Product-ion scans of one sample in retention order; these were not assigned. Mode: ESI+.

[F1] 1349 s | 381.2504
m/z | abundance
62.982 | 380
98.026 | 351
98.104 | 718
127.979 | 332
127.989 | 239
164.918 | 247
187.091 | 540
194.082 | 326
201.002 | 308
212.968 | 314
240.233 | 1000
253.151 | 385
260.927 | 791
262.145 | 279
265.183 | 499
280.189 | 510
323.236 | 384
337.251 | 596

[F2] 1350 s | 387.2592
m/z | abundance
62.982 | 174
76.996 | 93
117.998 | 74
132.003 | 171
148.034 | 1000
166.083 | 83
187.081 | 50
387.259 | 323

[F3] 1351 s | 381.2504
m/z | abundance
46.987 | 688
62.980 | 870
76.997 | 418
109.034 | 380
129.049 | 451
142.025 | 598
156.069 | 621
170.994 | 477
186.193 | 481
219.884 | 869
238.145 | 529
240.231 | 707
247.149 | 549
262.949 | 705
270.845 | 544
278.183 | 705
337.250 | 1000
381.256 | 584

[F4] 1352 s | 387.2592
m/z | abundance
46.987 | 140
62.979 | 72
62.989 | 41
76.997 | 101
102.029 | 132
118.002 | 195
132.070 | 71
148.035 | 1000
148.869 | 74
177.794 | 60
198.930 | 55
205.090 | 74
210.991 | 61
258.980 | 125
329.246 | 61
387.257 | 666

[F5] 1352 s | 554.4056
m/z | abundance
240.232 | 1000

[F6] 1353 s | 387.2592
m/z | abundance
62.983 | 387
91.013 | 104
113.976 | 77
128.955 | 277
130.941 | 50
132.003 | 97
146.016 | 109
148.034 | 1000
156.894 | 41
185.014 | 125
208.973 | 51
387.260 | 543

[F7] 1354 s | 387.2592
m/z | abundance
46.987 | 150
62.982 | 178
76.998 | 73
90.977 | 144
91.014 | 81
116.126 | 53
116.993 | 147
132.004 | 146
148.034 | 626
148.929 | 42
160.948 | 46
166.044 | 57
170.999 | 46
210.997 | 71
230.890 | 28
347.259 | 26
357.211 | 137
387.258 | 1000

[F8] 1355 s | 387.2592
m/z | abundance
62.982 | 220
76.997 | 83
116.992 | 53
132.002 | 199
148.035 | 1000
186.991 | 73
289.222 | 53
357.208 | 48
387.257 | 548

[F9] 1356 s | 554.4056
m/z | abundance
213.045 | 52
240.232 | 1000

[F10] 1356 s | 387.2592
m/z | abundance
62.982 | 101
80.947 | 48
90.977 | 118
116.991 | 222
128.952 | 123
146.017 | 81
148.034 | 1000
204.848 | 108
205.094 | 48
344.212 | 81
357.210 | 64
387.257 | 440

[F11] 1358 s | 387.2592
m/z | abundance
62.980 | 93
80.946 | 108
83.111 | 41
84.078 | 41
128.954 | 138
132.002 | 89
136.949 | 48
146.032 | 42
148.035 | 1000
202.882 | 77
210.994 | 131
250.920 | 59
255.018 | 120
284.189 | 104
313.225 | 43
342.199 | 45
387.260 | 663

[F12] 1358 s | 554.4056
m/z | abundance
92.014 | 46
199.028 | 56
240.233 | 1000

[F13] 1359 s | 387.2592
m/z | abundance
62.982 | 126
77.969 | 70
90.977 | 142
91.013 | 89
116.992 | 117
132.002 | 227
148.034 | 1000
207.028 | 106
259.167 | 104
308.920 | 41
357.213 | 100
387.258 | 364

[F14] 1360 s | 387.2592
m/z | abundance
62.982 | 106
91.013 | 43
116.994 | 303
132.003 | 183
148.034 | 1000
156.151 | 48
162.914 | 44
186.992 | 44
280.899 | 79
357.208 | 58
359.826 | 153
387.258 | 634

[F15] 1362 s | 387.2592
m/z | abundance
46.986 | 255
76.996 | 120
91.015 | 57
116.986 | 31
117.117 | 43
128.954 | 312
128.976 | 38
132.004 | 166
146.014 | 153
148.033 | 677
170.901 | 60
220.983 | 32
267.802 | 33
305.253 | 93
357.206 | 56
387.258 | 1000

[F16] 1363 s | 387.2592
m/z | abundance
46.987 | 81
62.982 | 222
76.998 | 79
90.976 | 143
116.991 | 216
122.014 | 42
128.952 | 100
132.002 | 332
139.165 | 50
148.034 | 1000
164.920 | 83
233.047 | 52
264.905 | 53
284.193 | 61
305.248 | 55
329.251 | 58
357.209 | 142
387.260 | 781

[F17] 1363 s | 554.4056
m/z | abundance
213.044 | 109
240.232 | 1000
343.290 | 51

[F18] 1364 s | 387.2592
m/z | abundance
62.982 | 167
90.029 | 123
116.991 | 226
132.003 | 176
148.034 | 912
149.840 | 59
158.017 | 131
175.134 | 107
186.991 | 50
205.091 | 51
210.989 | 83
234.894 | 37
248.911 | 85
249.185 | 124
255.014 | 101
357.208 | 42
387.259 | 1000

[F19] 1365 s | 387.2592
m/z | abundance
62.982 | 187
76.996 | 105
109.048 | 114
116.993 | 176
132.005 | 93
146.029 | 111
148.035 | 1000
160.031 | 81
205.092 | 122
273.125 | 93
274.942 | 62
286.133 | 53
342.194 | 62
357.206 | 42
387.259 | 580

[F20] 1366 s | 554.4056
m/z | abundance
128.954 | 75
199.029 | 153
213.042 | 53
240.231 | 1000
251.020 | 60
267.047 | 105
333.023 | 65
343.297 | 123
524.854 | 120

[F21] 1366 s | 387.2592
m/z | abundance
62.979 | 58
76.997 | 141
91.012 | 48
116.991 | 89
118.000 | 51
128.952 | 58
132.003 | 399
148.034 | 1000
174.874 | 45
215.023 | 70
234.804 | 71
286.139 | 62
387.259 | 667

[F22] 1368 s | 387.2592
m/z | abundance
57.033 | 45
62.982 | 272
76.998 | 62
89.968 | 79
115.010 | 74
116.990 | 82
122.056 | 144
124.039 | 49
132.003 | 109
148.035 | 1000
174.874 | 58
204.883 | 40
226.986 | 104
248.199 | 68
357.210 | 65
387.260 | 520

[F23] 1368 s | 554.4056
m/z | abundance
91.012 | 78
240.232 | 1000

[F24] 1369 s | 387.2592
m/z | abundance
45.979 | 109
62.982 | 169
91.010 | 86
116.991 | 227
132.003 | 303
147.026 | 71
148.035 | 1000
167.917 | 41
203.056 | 51
210.994 | 47
284.189 | 46
344.211 | 64
387.257 | 545

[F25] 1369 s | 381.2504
m/z | abundance
58.064 | 199
62.982 | 630
94.064 | 140
142.017 | 105
156.977 | 385
185.012 | 158
204.884 | 194
223.135 | 584
228.901 | 214
236.899 | 123
240.232 | 224
246.926 | 101
247.038 | 578
251.064 | 397
260.929 | 182
278.179 | 434
294.132 | 1000
337.255 | 128

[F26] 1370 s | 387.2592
m/z | abundance
76.997 | 52
80.046 | 120
89.966 | 78
90.974 | 111
91.011 | 137
116.991 | 254
118.000 | 106
132.002 | 336
148.034 | 1000
188.025 | 96
199.039 | 200
206.918 | 232
210.026 | 81
218.977 | 57
266.974 | 128
284.196 | 121
357.210 | 178
387.257 | 905

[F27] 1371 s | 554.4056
m/z | abundance
91.013 | 61
240.232 | 1000
343.290 | 52
360.920 | 60

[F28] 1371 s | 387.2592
m/z | abundance
62.982 | 214
76.997 | 222
90.976 | 49
103.000 | 66
113.976 | 44
132.002 | 145
136.896 | 50
148.034 | 1000
205.003 | 60
284.201 | 71
342.196 | 44
357.209 | 80
372.038 | 49
387.259 | 497

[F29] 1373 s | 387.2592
m/z | abundance
59.060 | 41
62.981 | 130
90.030 | 141
91.013 | 159
116.992 | 89
128.954 | 111
132.003 | 131
139.073 | 104
146.020 | 44
148.033 | 1000
176.978 | 43
200.886 | 42
248.946 | 104
357.207 | 74
387.257 | 591

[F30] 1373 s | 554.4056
m/z | abundance
76.997 | 43
240.232 | 1000

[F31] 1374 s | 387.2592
m/z | abundance
46.988 | 47
62.983 | 209
74.096 | 58
76.997 | 181
116.991 | 63
132.002 | 153
148.034 | 1000
164.980 | 46
210.991 | 42
387.258 | 435

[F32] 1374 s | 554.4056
m/z | abundance
76.996 | 88
91.013 | 63
212.116 | 41
213.045 | 65
240.232 | 1000

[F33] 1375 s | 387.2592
m/z | abundance
45.978 | 92
62.982 | 144
76.997 | 195
91.015 | 110
116.989 | 44
132.001 | 55
148.034 | 1000
148.813 | 40
166.083 | 187
177.015 | 141
191.102 | 193
205.087 | 70
206.952 | 136
269.903 | 43
341.251 | 119
343.270 | 45
344.219 | 83
387.257 | 560

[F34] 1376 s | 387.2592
m/z | abundance
46.987 | 110
62.982 | 287
76.998 | 206
104.992 | 41
116.991 | 51
132.004 | 184
146.021 | 88
148.034 | 1000
158.962 | 103
178.119 | 59
204.920 | 85
204.972 | 57
216.055 | 57
271.129 | 44
357.213 | 115
387.258 | 540

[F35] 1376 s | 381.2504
m/z | abundance
62.982 | 485
81.070 | 525
91.013 | 913
95.085 | 898
164.980 | 452
181.068 | 194
214.865 | 326
218.842 | 392
232.993 | 607
235.869 | 1000
238.105 | 494
240.229 | 882
244.879 | 470
258.886 | 406
307.148 | 225
323.229 | 373
323.753 | 197
335.239 | 566

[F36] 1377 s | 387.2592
m/z | abundance
45.978 | 104
62.982 | 71
77.968 | 85
89.968 | 184
116.992 | 175
132.003 | 221
148.034 | 1000
190.863 | 73
226.984 | 80
230.837 | 80
248.196 | 56
357.209 | 59
387.260 | 712

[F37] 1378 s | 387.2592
m/z | abundance
62.982 | 290
90.977 | 119
116.991 | 54
132.003 | 166
148.034 | 1000
178.957 | 57
187.015 | 47
208.974 | 55
217.918 | 72
221.858 | 44
317.250 | 56
369.239 | 48
387.259 | 350

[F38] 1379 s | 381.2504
m/z | abundance
58.073 | 887
145.975 | 136
158.980 | 153
159.911 | 326
161.969 | 285
190.867 | 447
202.892 | 189
202.959 | 806
206.916 | 246
214.818 | 138
240.230 | 1000
244.867 | 792
278.181 | 357
280.186 | 183
290.184 | 248
292.192 | 437
306.216 | 730
337.248 | 553

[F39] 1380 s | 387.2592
m/z | abundance
62.982 | 411
76.997 | 41
102.027 | 85
112.956 | 57
132.003 | 114
132.013 | 84
148.034 | 1000
160.029 | 50
163.073 | 53
222.942 | 46
301.208 | 63
330.255 | 55
387.258 | 533

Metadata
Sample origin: Euphorbia amygdaloides ssp semiperfoliata
Preparation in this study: Plant extract and fractions analysed by supercritical fluid chromatography (CO2 with ethanol) on an Agilent 6540 QTOF.
Method: SFC-QTOF MS/MS, Agilent 6540, CO2 with ethanol
Title: SFC-MS/MS of extract and fractions from Euphorbia amygdaloides ssp semiperfoliata (Euphorbiaceae, plant)
